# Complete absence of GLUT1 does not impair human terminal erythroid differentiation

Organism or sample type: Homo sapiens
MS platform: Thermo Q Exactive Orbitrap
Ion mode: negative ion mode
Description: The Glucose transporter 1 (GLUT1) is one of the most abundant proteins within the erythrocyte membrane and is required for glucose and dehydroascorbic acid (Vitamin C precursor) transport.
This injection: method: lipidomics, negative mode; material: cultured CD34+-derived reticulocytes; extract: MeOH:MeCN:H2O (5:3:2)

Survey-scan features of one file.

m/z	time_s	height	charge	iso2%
912.5741	194	1.0e5	1	-
900.4449	194	4.4e4	-	-
912.4631	194	3.8e4	-	-
745.1385	194	3.4e4	-	-
697.4813	195	9.8e4	1	-
687.4958	195	4.9e4	-	-
850.5620	195	1.2e5	1	-
791.5164	195	1.1e5	1	-
579.5356	195	8.9e4	-	-
815.5195	195	8.7e4	-	-
930.4841	195	5.8e4	-	-
744.5540	195	5.7e4	-	-
896.5643	196	9.2e4	1	-
589.2336	196	8.2e4	-	-
937.5429	197	1.3e5	-	-
939.5443	197	1.2e5	-	-
772.5499	197	1.2e5	-	-
914.5907	197	1.0e5	-	-
1027.1624	197	5.0e4	-	-
271.9403	197	3.6e4	-	-
686.4769	198	1.3e5	-	-
947.5836	198	1.2e5	-	-
314.0778	198	1.0e5	-	-
723.4960	198	9.8e4	-	-
595.1210	198	9.3e4	-	-
237.9498	198	3.7e4	-	-
757.2935	198	7.9e4	-	-
273.1344	198	6.4e4	-	-
966.1971	198	5.5e4	-	-
339.2905	198	5.3e4	-	-
207.1384	198	4.4e4	-	-
1018.5436	200	1.4e5	-	-
940.5374	200	1.3e5	-	-
779.5625	200	1.0e5	-	-
365.1637	200	1.0e5	-	-
467.4104	200	9.9e4	-	-
794.5701	200	9.7e4	-	-
215.0921	200	8.7e4	-	-
257.1028	200	5.8e4	-	-
329.1609	200	5.4e4	-	-
